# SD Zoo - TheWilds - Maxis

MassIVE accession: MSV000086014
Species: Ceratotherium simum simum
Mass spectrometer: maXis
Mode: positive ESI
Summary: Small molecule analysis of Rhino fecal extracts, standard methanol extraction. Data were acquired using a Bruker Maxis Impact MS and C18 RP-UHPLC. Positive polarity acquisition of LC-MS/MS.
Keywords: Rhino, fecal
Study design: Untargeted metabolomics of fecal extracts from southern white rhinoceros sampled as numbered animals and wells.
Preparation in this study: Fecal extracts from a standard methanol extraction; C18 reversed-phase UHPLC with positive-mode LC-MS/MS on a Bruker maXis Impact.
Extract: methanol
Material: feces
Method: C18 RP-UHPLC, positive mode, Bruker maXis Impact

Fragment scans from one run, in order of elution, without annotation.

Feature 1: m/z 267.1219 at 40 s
m/z | abundance
---: | ---:
80.051 | 4
95.049 | 4
120.049 | 6
121.029 | 9
123.070 | 4
131.001 | 7
136.015 | 5
150.078 | 100
151.064 | 18
153.042 | 18
168.066 | 5
222.045 | 4

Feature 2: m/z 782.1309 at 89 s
m/z | abundance
---: | ---:
144.081 | 100
145.083 | 17
161.110 | 14
552.066 | 5
622.024 | 18

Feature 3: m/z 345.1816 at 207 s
m/z | abundance
---: | ---:
118.066 | 16
162.055 | 5
213.103 | 3
218.118 | 14
227.083 | 5
237.095 | 3
241.098 | 4
245.129 | 17
247.075 | 5
255.078 | 9
255.114 | 6
265.090 | 3
269.092 | 7
273.087 | 3
283.108 | 18
284.109 | 3
293.092 | 6
301.118 | 3
311.103 | 30
329.114 | 31
330.119 | 4
345.181 | 100

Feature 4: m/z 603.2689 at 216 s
m/z | abundance
---: | ---:
227.060 | 16
228.060 | 2
245.071 | 40
246.073 | 5
263.080 | 64
264.084 | 6
265.085 | 2
281.094 | 5
415.164 | 100
416.167 | 23
417.166 | 5
433.175 | 7

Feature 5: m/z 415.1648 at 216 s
m/z | abundance
---: | ---:
153.023 | 4
164.072 | 2
189.046 | 2
207.056 | 3
209.049 | 18
227.061 | 50
227.129 | 3
228.063 | 7
245.070 | 100
246.077 | 13
263.082 | 74
264.084 | 8
265.077 | 2
269.135 | 2
281.088 | 7
387.099 | 2
395.249 | 2
413.202 | 2
413.246 | 4

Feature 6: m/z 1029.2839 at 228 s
m/z | abundance
---: | ---:
181.048 | 5
295.092 | 5
343.084 | 4
353.101 | 40
354.097 | 7
369.066 | 41
370.071 | 10
387.075 | 98
388.077 | 11
625.163 | 4
649.156 | 4
657.163 | 5
697.175 | 5
699.099 | 5
699.174 | 100
700.174 | 35
701.165 | 6
701.217 | 4

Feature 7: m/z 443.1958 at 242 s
m/z | abundance
---: | ---:
123.046 | 2
179.070 | 2
185.048 | 2
203.060 | 3
211.066 | 2
223.065 | 14
229.075 | 3
241.075 | 57
242.079 | 7
259.086 | 94
260.090 | 11
261.090 | 3
277.096 | 100
278.100 | 12
279.100 | 2
295.107 | 9
302.199 | 3
443.197 | 9

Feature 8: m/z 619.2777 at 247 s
m/z | abundance
---: | ---:
148.076 | 8
287.138 | 14
289.155 | 7
311.138 | 15
313.156 | 12
315.087 | 20
331.956 | 10
337.123 | 8
339.136 | 23
351.963 | 8
393.971 | 23
413.977 | 17
415.971 | 12
452.220 | 13
455.987 | 21
462.200 | 8
475.992 | 17
477.990 | 45
540.005 | 100
541.014 | 9
558.015 | 29
603.279 | 8

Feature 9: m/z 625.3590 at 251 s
m/z | abundance
---: | ---:
344.173 | 4
393.971 | 3
413.977 | 2
455.987 | 2
468.249 | 11
469.252 | 3
477.993 | 5
540.008 | 11
541.005 | 3
558.016 | 4
593.333 | 8
594.334 | 3
622.029 | 100
623.032 | 21

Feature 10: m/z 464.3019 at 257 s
m/z | abundance
---: | ---:
109.064 | 2
123.045 | 2
126.091 | 3
161.059 | 4
161.133 | 2
178.085 | 4
187.150 | 3
233.124 | 2
251.132 | 3
257.125 | 2
271.093 | 2
273.041 | 17
287.057 | 3
290.181 | 2
301.126 | 4
302.042 | 11
309.172 | 2
334.159 | 2
407.071 | 7
449.091 | 5
462.276 | 2
464.302 | 100

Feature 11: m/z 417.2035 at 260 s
m/z | abundance
---: | ---:
83.088 | 5
126.090 | 6
134.095 | 4
160.079 | 5
162.092 | 8
176.104 | 4
180.112 | 4
186.092 | 4
193.103 | 4
204.106 | 7
218.080 | 7
220.092 | 6
221.107 | 8
222.111 | 7
232.097 | 30
233.103 | 5
236.128 | 4
264.126 | 4
274.108 | 8
291.133 | 4
292.118 | 100
293.119 | 19

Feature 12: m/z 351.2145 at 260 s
m/z | abundance
---: | ---:
137.058 | 4
147.119 | 4
149.061 | 4
151.078 | 3
155.085 | 3
157.104 | 3
175.032 | 4
189.089 | 7
210.056 | 5
213.065 | 5
305.093 | 14
306.098 | 4
315.081 | 4
319.069 | 6
320.076 | 4
331.109 | 9
332.114 | 4
333.088 | 69
334.092 | 28
335.098 | 6
349.117 | 100
351.219 | 14

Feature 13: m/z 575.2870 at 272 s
m/z | abundance
---: | ---:
123.045 | 8
137.059 | 6
140.071 | 74
148.076 | 55
241.171 | 9
261.161 | 6
271.104 | 6
287.141 | 100
288.142 | 18
289.154 | 59
290.162 | 11
299.144 | 8
305.150 | 6
327.141 | 6
333.179 | 6
392.198 | 17
393.197 | 11
394.210 | 6
434.209 | 29
435.220 | 25
436.216 | 12
575.286 | 19

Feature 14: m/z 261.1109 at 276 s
m/z | abundance
---: | ---:
94.066 | 12
122.061 | 29
131.002 | 11
138.091 | 10
144.081 | 9
159.102 | 13
174.116 | 17
175.099 | 11
187.123 | 13
188.133 | 13
189.103 | 25
199.098 | 11
201.104 | 24
203.118 | 22
203.154 | 25
214.123 | 11
215.080 | 15
216.128 | 33
229.099 | 13
231.149 | 100
232.153 | 21
259.147 | 29

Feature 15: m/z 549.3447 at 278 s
m/z | abundance
---: | ---:
299.176 | 45
300.184 | 100
301.188 | 18
424.259 | 10
425.268 | 17
426.271 | 5
549.343 | 28

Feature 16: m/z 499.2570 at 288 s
m/z | abundance
---: | ---:
213.081 | 2
231.091 | 4
237.109 | 2
251.097 | 9
257.107 | 2
267.122 | 2
269.106 | 38
270.110 | 3
273.111 | 2
287.117 | 63
288.123 | 9
305.128 | 100
306.131 | 16
307.130 | 3
323.136 | 9
499.258 | 10

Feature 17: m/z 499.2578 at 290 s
m/z | abundance
---: | ---:
123.041 | 14
165.089 | 8
177.126 | 8
179.067 | 10
179.106 | 9
181.083 | 10
221.153 | 8
237.110 | 18
251.090 | 9
269.111 | 29
273.102 | 12
287.120 | 64
288.119 | 11
289.145 | 8
305.126 | 100
306.131 | 12
307.146 | 8
323.140 | 21
386.273 | 12
404.276 | 13
497.268 | 14
499.264 | 24

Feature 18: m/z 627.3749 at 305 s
m/z | abundance
---: | ---:
123.042 | 4
126.091 | 4
131.004 | 3
137.061 | 3
150.091 | 3
166.090 | 3
181.085 | 3
192.103 | 68
193.105 | 9
209.078 | 3
210.113 | 100
211.116 | 15
237.108 | 3
267.119 | 4
311.146 | 3
323.143 | 3
325.166 | 3
331.091 | 3
335.197 | 32
336.206 | 6
624.030 | 11
625.028 | 3

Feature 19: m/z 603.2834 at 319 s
m/z | abundance
---: | ---:
109.103 | 4
137.057 | 5
150.092 | 5
179.106 | 4
181.084 | 4
223.105 | 5
265.109 | 4
271.141 | 5
283.148 | 6
285.115 | 6
295.109 | 5
311.145 | 5
466.199 | 5
512.256 | 5
513.287 | 5
514.250 | 6
541.037 | 4
559.300 | 4
575.292 | 11
576.286 | 4
585.265 | 8
603.279 | 100

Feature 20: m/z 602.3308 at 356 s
m/z | abundance
---: | ---:
122.062 | 10
123.043 | 8
138.058 | 14
140.068 | 11
152.071 | 11
181.082 | 8
186.076 | 8
188.093 | 42
204.088 | 8
206.103 | 11
220.035 | 8
294.070 | 11
299.260 | 100
300.262 | 28
301.262 | 7
500.278 | 18
501.284 | 8
518.288 | 24
519.278 | 17
530.287 | 7
599.289 | 34
600.278 | 17

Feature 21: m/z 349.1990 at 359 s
m/z | abundance
---: | ---:
137.097 | 4
157.018 | 4
179.078 | 3
235.100 | 3
289.133 | 4
293.134 | 8
349.198 | 100

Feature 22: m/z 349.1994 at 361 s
m/z | abundance
---: | ---:
121.101 | 8
133.096 | 5
135.083 | 7
193.083 | 5
235.093 | 17
237.110 | 4
293.135 | 10
349.198 | 100

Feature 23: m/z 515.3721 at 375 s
m/z | abundance
---: | ---:
121.062 | 3
133.103 | 4
141.089 | 3
179.104 | 3
181.086 | 6
193.087 | 3
195.099 | 3
197.084 | 3
198.974 | 9
211.098 | 3
234.112 | 3
237.109 | 5
239.089 | 3
239.110 | 3
271.121 | 3
296.159 | 3
325.170 | 5
443.005 | 3
499.332 | 5
513.286 | 3
513.344 | 3
515.371 | 100

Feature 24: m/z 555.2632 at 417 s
m/z | abundance
---: | ---:
123.042 | 2
137.058 | 3
195.098 | 2
237.112 | 2
269.129 | 2
295.159 | 2
311.145 | 3
457.330 | 3
464.227 | 2
465.228 | 13
466.230 | 5
509.256 | 2
523.268 | 9
524.279 | 4
525.291 | 3
526.289 | 4
527.268 | 3
537.250 | 9
538.261 | 2
552.274 | 14
553.282 | 100
555.263 | 94

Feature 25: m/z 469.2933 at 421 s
m/z | abundance
---: | ---:
98.986 | 40
123.044 | 7
123.085 | 5
133.107 | 5
153.057 | 5
155.011 | 100
161.133 | 7
163.072 | 7
173.021 | 9
178.100 | 5
181.083 | 6
195.101 | 9
209.079 | 11
221.121 | 6
237.107 | 5
239.090 | 8
251.131 | 7
279.124 | 5
279.157 | 5
295.155 | 11
339.222 | 7
467.353 | 5

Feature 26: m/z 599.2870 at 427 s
m/z | abundance
---: | ---:
123.044 | 7
123.084 | 6
181.084 | 8
193.084 | 7
209.082 | 9
237.111 | 12
265.250 | 6
295.153 | 6
297.126 | 6
353.144 | 6
448.185 | 7
510.231 | 7
511.234 | 100
512.236 | 33
542.253 | 71
543.256 | 49
544.261 | 7
565.246 | 7
567.260 | 29
568.263 | 8
596.405 | 8
599.289 | 20

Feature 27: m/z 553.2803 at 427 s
m/z | abundance
---: | ---:
123.043 | 12
177.088 | 7
181.083 | 6
193.083 | 6
209.080 | 5
223.099 | 6
237.114 | 5
251.130 | 9
253.101 | 5
267.123 | 5
293.137 | 5
479.292 | 6
481.300 | 8
507.246 | 5
522.226 | 23
523.233 | 8
523.269 | 10
525.283 | 7
551.266 | 100
551.351 | 16
551.431 | 6
553.281 | 78

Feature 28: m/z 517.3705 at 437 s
m/z | abundance
---: | ---:
95.048 | 3
123.041 | 7
123.084 | 3
137.059 | 4
149.140 | 3
171.099 | 3
181.087 | 3
195.098 | 3
197.076 | 6
209.078 | 4
237.107 | 14
257.069 | 3
343.227 | 4
481.369 | 3
515.316 | 3
517.371 | 100

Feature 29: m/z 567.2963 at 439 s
m/z | abundance
---: | ---:
145.099 | 5
193.081 | 5
197.078 | 5
267.126 | 6
279.126 | 3
295.114 | 4
295.142 | 6
304.111 | 4
321.245 | 4
323.149 | 5
325.130 | 5
325.158 | 4
478.243 | 5
479.241 | 5
508.296 | 4
511.244 | 4
523.275 | 8
524.277 | 4
551.267 | 6
565.248 | 16
565.367 | 4
567.299 | 100

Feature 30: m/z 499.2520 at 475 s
m/z | abundance
---: | ---:
123.042 | 60
137.056 | 25
153.052 | 19
163.078 | 21
177.089 | 32
179.070 | 26
179.104 | 30
181.087 | 56
193.088 | 47
195.099 | 22
197.080 | 31
211.099 | 37
223.095 | 52
237.109 | 100
251.129 | 32
267.124 | 25
295.154 | 41
311.144 | 37
369.187 | 20
497.271 | 27
497.360 | 24
499.256 | 23

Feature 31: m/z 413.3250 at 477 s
m/z | abundance
---: | ---:
115.082 | 4
123.041 | 13
133.102 | 4
137.061 | 6
161.099 | 4
179.068 | 9
179.111 | 4
197.078 | 6
203.177 | 5
209.083 | 6
223.093 | 4
225.072 | 4
283.114 | 4
331.213 | 10
376.318 | 4
413.324 | 100

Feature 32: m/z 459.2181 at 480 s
m/z | abundance
---: | ---:
99.045 | 4
123.043 | 16
137.058 | 13
139.074 | 4
179.069 | 4
181.086 | 15
197.080 | 6
205.121 | 4
255.119 | 4
267.124 | 4
269.140 | 6
271.112 | 4
295.153 | 4
457.350 | 100

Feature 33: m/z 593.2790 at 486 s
m/z | abundance
---: | ---:
123.041 | 6
137.059 | 6
163.071 | 6
193.084 | 7
195.100 | 4
197.078 | 5
237.111 | 5
251.124 | 7
279.162 | 5
295.149 | 8
307.146 | 6
309.141 | 5
345.154 | 5
489.265 | 4
490.273 | 4
533.250 | 8
534.265 | 6
535.259 | 8
551.260 | 7
590.425 | 6
591.449 | 5
593.277 | 100

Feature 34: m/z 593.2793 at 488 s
m/z | abundance
---: | ---:
123.041 | 3
163.072 | 3
193.088 | 3
209.079 | 3
211.106 | 3
223.096 | 4
237.111 | 8
251.130 | 4
253.149 | 3
291.130 | 3
295.151 | 5
314.186 | 3
323.159 | 3
389.279 | 3
489.267 | 3
533.257 | 10
534.272 | 7
551.254 | 4
565.242 | 3
591.255 | 5
591.430 | 5
593.276 | 100

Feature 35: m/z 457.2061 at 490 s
m/z | abundance
---: | ---:
97.068 | 6
111.007 | 4
123.043 | 24
123.085 | 7
123.117 | 5
137.062 | 7
159.118 | 4
162.025 | 6
179.071 | 7
181.084 | 7
193.083 | 16
195.098 | 10
197.076 | 9
209.082 | 7
213.166 | 6
237.108 | 11
251.123 | 12
253.105 | 7
255.117 | 5
295.156 | 7
455.275 | 7
455.333 | 100

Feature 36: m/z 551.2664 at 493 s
m/z | abundance
---: | ---:
123.044 | 3
181.087 | 10
195.101 | 5
209.081 | 3
211.094 | 3
235.130 | 3
237.109 | 8
251.122 | 4
253.109 | 3
265.103 | 3
293.136 | 6
307.159 | 3
311.140 | 4
323.152 | 3
351.178 | 3
480.216 | 2
523.287 | 4
524.278 | 6
549.259 | 7
549.337 | 3
549.373 | 3
551.265 | 100

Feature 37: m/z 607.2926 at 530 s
m/z | abundance
---: | ---:
123.043 | 10
137.059 | 3
137.097 | 3
177.091 | 2
181.085 | 4
191.066 | 2
211.095 | 3
251.125 | 3
269.141 | 3
293.134 | 3
295.154 | 4
307.154 | 3
349.195 | 2
351.174 | 3
363.254 | 2
461.230 | 3
475.241 | 3
547.274 | 22
548.274 | 10
578.251 | 2
605.323 | 4
607.293 | 100

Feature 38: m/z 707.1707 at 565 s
m/z | abundance
---: | ---:
123.041 | 9
181.082 | 10
195.096 | 7
197.076 | 7
209.082 | 7
237.110 | 11
253.104 | 9
267.124 | 7
271.117 | 5
283.118 | 5
295.155 | 10
309.170 | 7
311.150 | 6
329.159 | 8
353.195 | 5
357.065 | 6
367.175 | 6
393.189 | 8
437.215 | 5
705.379 | 6
705.455 | 6
707.169 | 100

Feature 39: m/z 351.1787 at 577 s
m/z | abundance
---: | ---:
123.045 | 25
163.072 | 10
179.068 | 14
179.107 | 9
181.084 | 11
193.084 | 15
221.115 | 9
223.094 | 8
233.115 | 10
235.095 | 69
236.101 | 16
237.110 | 23
251.123 | 8
291.121 | 8
291.160 | 10
293.137 | 100
293.176 | 7
294.140 | 11
295.149 | 8
349.163 | 14
349.194 | 17
351.176 | 69

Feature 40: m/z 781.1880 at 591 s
m/z | abundance
---: | ---:
123.044 | 9
137.057 | 6
181.085 | 8
193.083 | 6
197.078 | 6
209.081 | 4
216.923 | 7
237.110 | 10
251.125 | 6
267.120 | 5
295.154 | 6
311.147 | 5
329.158 | 5
356.076 | 4
367.175 | 5
381.194 | 5
385.184 | 4
409.219 | 6
421.223 | 5
437.222 | 4
439.225 | 5
781.189 | 100

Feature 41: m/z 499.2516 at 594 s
m/z | abundance
---: | ---:
123.042 | 83
137.056 | 21
163.073 | 16
179.070 | 39
179.105 | 24
181.084 | 44
193.084 | 25
195.100 | 41
197.080 | 23
223.097 | 18
235.129 | 26
237.111 | 100
238.116 | 16
239.129 | 15
251.125 | 37
293.135 | 19
295.152 | 37
309.169 | 19
311.148 | 24
351.177 | 16
367.176 | 16
497.265 | 22

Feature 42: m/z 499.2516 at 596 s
m/z | abundance
---: | ---:
123.043 | 64
137.057 | 31
177.090 | 36
179.069 | 29
181.083 | 38
193.085 | 43
195.098 | 66
197.080 | 37
209.080 | 33
223.094 | 33
235.129 | 30
237.112 | 100
251.127 | 49
253.103 | 21
255.119 | 21
267.123 | 32
295.151 | 52
307.152 | 21
325.161 | 21
497.234 | 22
497.273 | 38
499.255 | 22

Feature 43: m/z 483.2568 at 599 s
m/z | abundance
---: | ---:
123.043 | 64
137.059 | 32
177.089 | 21
179.070 | 22
181.086 | 58
193.084 | 22
195.099 | 53
209.080 | 48
223.092 | 21
235.129 | 20
237.110 | 100
238.113 | 18
251.127 | 27
253.139 | 15
277.143 | 15
279.120 | 17
293.139 | 18
295.154 | 54
351.176 | 14
353.192 | 21
481.274 | 20
483.253 | 29

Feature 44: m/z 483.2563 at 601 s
m/z | abundance
---: | ---:
123.042 | 51
137.057 | 27
179.068 | 35
181.085 | 47
193.085 | 29
195.101 | 44
197.079 | 19
209.078 | 28
209.117 | 14
221.113 | 15
223.095 | 20
235.131 | 34
237.111 | 100
238.114 | 27
251.126 | 31
293.132 | 19
295.153 | 61
309.128 | 15
351.177 | 20
353.194 | 14
481.276 | 39
483.262 | 19

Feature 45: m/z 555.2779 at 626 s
m/z | abundance
---: | ---:
123.044 | 44
137.058 | 44
158.964 | 30
179.068 | 36
181.084 | 63
193.084 | 28
195.099 | 59
197.079 | 29
209.079 | 19
211.094 | 22
223.099 | 19
226.950 | 23
235.130 | 30
237.111 | 100
251.126 | 34
253.143 | 22
267.123 | 24
293.141 | 23
295.152 | 62
309.172 | 19
311.146 | 50
553.292 | 26

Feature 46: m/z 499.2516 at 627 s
m/z | abundance
---: | ---:
90.977 | 35
123.043 | 94
137.058 | 51
158.965 | 52
179.067 | 50
181.084 | 58
193.085 | 37
195.100 | 69
197.080 | 35
209.079 | 37
223.094 | 43
235.132 | 51
237.109 | 100
251.125 | 55
253.106 | 32
295.151 | 64
309.166 | 41
311.149 | 30
367.172 | 25
369.187 | 31
497.274 | 52
499.258 | 32

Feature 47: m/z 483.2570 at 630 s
m/z | abundance
---: | ---:
123.042 | 66
137.058 | 28
177.089 | 25
179.068 | 44
179.107 | 22
181.083 | 33
193.084 | 31
195.099 | 44
197.077 | 29
209.080 | 32
223.095 | 23
235.131 | 36
237.111 | 100
239.089 | 20
251.126 | 24
293.138 | 19
295.152 | 61
351.177 | 27
353.197 | 22
481.243 | 28
481.279 | 19
483.256 | 32

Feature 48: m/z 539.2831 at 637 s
m/z | abundance
---: | ---:
123.042 | 82
137.059 | 20
177.091 | 35
179.068 | 37
181.084 | 73
193.082 | 31
195.099 | 53
209.079 | 33
235.095 | 19
235.133 | 37
237.111 | 100
251.128 | 55
277.143 | 20
282.282 | 29
293.173 | 25
295.152 | 93
309.170 | 22
349.162 | 25
351.179 | 22
409.218 | 24
537.276 | 27
539.277 | 29

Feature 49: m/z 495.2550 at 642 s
m/z | abundance
---: | ---:
123.042 | 88
137.059 | 28
158.966 | 22
179.069 | 32
179.104 | 18
181.083 | 32
193.085 | 51
195.101 | 41
197.080 | 42
209.079 | 35
223.095 | 30
235.132 | 27
237.110 | 100
249.113 | 18
251.127 | 34
267.121 | 21
293.140 | 19
295.151 | 39
309.166 | 29
311.149 | 22
493.235 | 30
495.252 | 25

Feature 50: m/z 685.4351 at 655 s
m/z | abundance
---: | ---:
123.043 | 6
137.057 | 3
179.066 | 2
181.084 | 4
195.101 | 5
197.082 | 3
209.079 | 4
221.116 | 2
226.953 | 2
237.111 | 6
255.120 | 2
267.124 | 3
281.136 | 3
295.153 | 6
311.148 | 4
323.146 | 6
325.166 | 2
329.156 | 3
353.197 | 3
367.175 | 2
369.186 | 4
685.436 | 100

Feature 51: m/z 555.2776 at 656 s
m/z | abundance
---: | ---:
123.042 | 53
137.057 | 33
158.966 | 26
179.070 | 30
179.104 | 26
181.083 | 66
193.084 | 39
195.100 | 50
197.078 | 35
209.079 | 29
223.094 | 27
226.951 | 28
235.131 | 42
237.111 | 100
251.127 | 42
295.151 | 68
307.152 | 32
311.146 | 57
351.182 | 32
369.190 | 27
553.289 | 32
555.277 | 31

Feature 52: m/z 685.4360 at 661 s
m/z | abundance
---: | ---:
121.065 | 1
123.043 | 2
137.058 | 1
179.067 | 1
181.084 | 2
193.086 | 2
195.102 | 2
197.077 | 2
209.080 | 1
226.952 | 1
235.132 | 1
237.112 | 2
255.120 | 1
267.121 | 1
295.152 | 2
311.146 | 1
325.167 | 1
329.155 | 1
369.187 | 1
381.191 | 1
399.202 | 1
685.436 | 100

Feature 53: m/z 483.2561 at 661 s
m/z | abundance
---: | ---:
123.043 | 47
137.059 | 19
177.090 | 15
179.069 | 28
181.082 | 26
193.083 | 27
195.100 | 42
197.080 | 13
209.081 | 25
209.116 | 12
223.096 | 20
235.130 | 22
237.110 | 100
251.125 | 22
253.140 | 20
279.118 | 12
295.152 | 43
351.178 | 15
353.193 | 14
481.238 | 21
481.273 | 19
483.255 | 28

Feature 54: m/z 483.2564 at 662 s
m/z | abundance
---: | ---:
121.062 | 13
123.041 | 53
137.059 | 15
179.069 | 32
179.105 | 16
181.084 | 40
193.083 | 21
195.100 | 35
197.079 | 17
209.078 | 25
223.094 | 24
235.131 | 22
237.110 | 100
238.114 | 15
251.128 | 21
253.141 | 19
295.150 | 58
351.178 | 16
353.186 | 14
481.239 | 15
481.277 | 22
483.255 | 28

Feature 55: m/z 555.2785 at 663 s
m/z | abundance
---: | ---:
121.064 | 24
123.043 | 84
137.059 | 37
158.964 | 28
177.088 | 25
179.068 | 51
181.084 | 44
193.084 | 37
195.099 | 49
197.079 | 31
209.079 | 33
211.092 | 24
216.922 | 25
223.094 | 38
226.950 | 24
237.110 | 100
251.126 | 36
267.120 | 32
295.151 | 55
311.147 | 26
553.293 | 35
555.283 | 31

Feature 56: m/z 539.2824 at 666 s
m/z | abundance
---: | ---:
123.043 | 48
137.057 | 28
163.074 | 24
179.067 | 27
181.085 | 39
193.085 | 37
195.100 | 76
197.078 | 27
200.950 | 34
209.080 | 24
223.096 | 35
235.131 | 28
237.109 | 100
251.125 | 53
277.142 | 25
282.282 | 23
293.173 | 25
295.153 | 82
311.148 | 23
351.177 | 34
537.263 | 46
539.283 | 44

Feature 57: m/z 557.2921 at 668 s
m/z | abundance
---: | ---:
90.977 | 23
123.042 | 92
132.988 | 21
137.056 | 22
179.070 | 41
181.084 | 78
195.099 | 57
197.079 | 42
209.081 | 24
216.922 | 28
223.095 | 26
226.952 | 26
237.110 | 100
251.127 | 51
255.119 | 21
267.121 | 24
295.152 | 75
307.153 | 23
309.170 | 24
311.147 | 55
351.176 | 21
555.284 | 28

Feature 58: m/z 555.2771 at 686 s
m/z | abundance
---: | ---:
123.042 | 86
137.058 | 39
158.964 | 31
163.073 | 27
179.068 | 31
181.084 | 71
193.084 | 56
195.100 | 59
197.080 | 34
209.080 | 26
211.095 | 27
223.093 | 34
226.950 | 32
237.110 | 100
251.126 | 32
253.142 | 45
295.153 | 69
307.150 | 32
309.170 | 40
311.142 | 38
351.178 | 33
553.296 | 39

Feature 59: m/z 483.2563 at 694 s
m/z | abundance
---: | ---:
121.064 | 14
123.043 | 56
137.058 | 17
163.075 | 14
177.090 | 22
179.068 | 24
181.085 | 44
193.083 | 20
195.100 | 44
197.080 | 15
209.078 | 22
223.093 | 18
235.131 | 27
237.110 | 100
251.127 | 24
277.144 | 16
293.137 | 20
295.154 | 48
351.178 | 17
353.194 | 18
481.275 | 26
483.256 | 24

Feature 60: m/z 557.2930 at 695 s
m/z | abundance
---: | ---:
123.043 | 100
137.059 | 49
158.966 | 49
179.069 | 41
181.084 | 83
193.084 | 42
195.099 | 91
197.080 | 81
209.081 | 38
223.095 | 43
226.952 | 39
235.131 | 37
237.111 | 97
251.126 | 82
253.106 | 30
253.143 | 28
267.121 | 29
295.151 | 70
311.149 | 57
351.179 | 40
555.278 | 39
557.296 | 56

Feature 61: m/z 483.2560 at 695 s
m/z | abundance
---: | ---:
123.043 | 59
177.090 | 17
179.069 | 32
181.083 | 46
193.085 | 18
195.100 | 32
197.077 | 19
209.080 | 23
223.093 | 29
235.131 | 20
237.111 | 100
238.114 | 21
251.125 | 27
267.118 | 14
277.141 | 17
293.139 | 23
295.152 | 66
311.149 | 16
351.181 | 24
353.195 | 19
481.249 | 21
483.256 | 30

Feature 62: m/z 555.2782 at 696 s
m/z | abundance
---: | ---:
123.042 | 87
137.058 | 39
158.966 | 23
181.084 | 54
193.085 | 49
195.102 | 50
197.078 | 21
209.080 | 19
223.095 | 24
226.951 | 21
235.132 | 31
237.109 | 100
251.127 | 55
253.106 | 19
255.120 | 20
267.122 | 28
293.135 | 28
293.171 | 24
295.152 | 69
311.146 | 34
325.163 | 23
553.295 | 35

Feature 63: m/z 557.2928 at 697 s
m/z | abundance
---: | ---:
123.042 | 72
137.057 | 35
158.966 | 22
179.069 | 27
181.084 | 51
193.082 | 33
195.099 | 59
197.081 | 33
209.078 | 28
223.094 | 22
226.952 | 21
235.132 | 39
237.111 | 100
251.125 | 55
253.141 | 21
293.174 | 23
295.153 | 54
309.172 | 38
311.147 | 43
351.180 | 23
555.317 | 23
557.298 | 23
